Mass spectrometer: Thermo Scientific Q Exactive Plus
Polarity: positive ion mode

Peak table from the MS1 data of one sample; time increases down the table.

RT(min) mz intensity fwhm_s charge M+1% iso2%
0.12 113.9635 1.8e6 5 - - -
0.13 118.0860 2.7e6 5 - - -
0.18 158.9611 1.6e6 31 - - -
0.18 88.0756 1.3e6 19 - - -
0.26 118.0860 2.8e6 12 - - -
0.40 98.5118 3.0e6 11 - - -
0.50 98.5118 3.0e6 9 - - -
0.51 88.0756 1.2e6 13 - - -
0.55 113.9635 1.6e6 11 - - -
0.57 114.0911 2.6e6 32 - - -
0.61 174.1044 6.9e5 5 3 22 -
0.64 129.1384 1.9e6 6 1 8 -
0.64 112.1119 1.3e6 6 - - -
0.64 207.1106 5.2e5 5 - - -
0.64 143.0910 5.0e5 4 - - -
0.65 142.5894 3.4e6 5 - - -
0.65 102.0337 2.8e6 4 - - -
0.65 257.9768 2.3e6 4 1 13 14
0.65 214.9172 1.7e6 4 - - -
0.65 228.6136 1.6e6 5 2 24 -
0.65 111.0390 1.5e6 5 - - -
0.65 185.0231 1.2e6 4 - - -
0.65 100.0326 1.2e6 4 - - -
0.65 98.0135 1.1e6 4 - - -
0.65 200.1027 1.0e6 5 2 15 -
0.65 232.9279 9.2e5 4 - - -
0.65 149.5972 8.8e5 4 - - -
0.65 195.6208 8.2e5 5 - - -
0.65 255.9439 8.0e5 4 - - -
0.65 108.5362 7.6e5 4 - - -
0.65 260.0099 6.1e5 3 1 24 43
0.65 147.0713 5.7e5 4 - - -
0.65 234.9609 5.6e5 4 - - -
0.65 112.9666 5.5e5 4 - - -
0.65 273.9546 5.4e5 3 - - -
0.65 126.5944 4.9e5 4 - - -
0.67 241.9993 4.2e6 3 1 25 24
0.67 83.0376 4.0e6 5 - - -
0.67 111.0093 3.6e6 4 1 7 -
0.67 83.0147 3.5e6 4 - - -
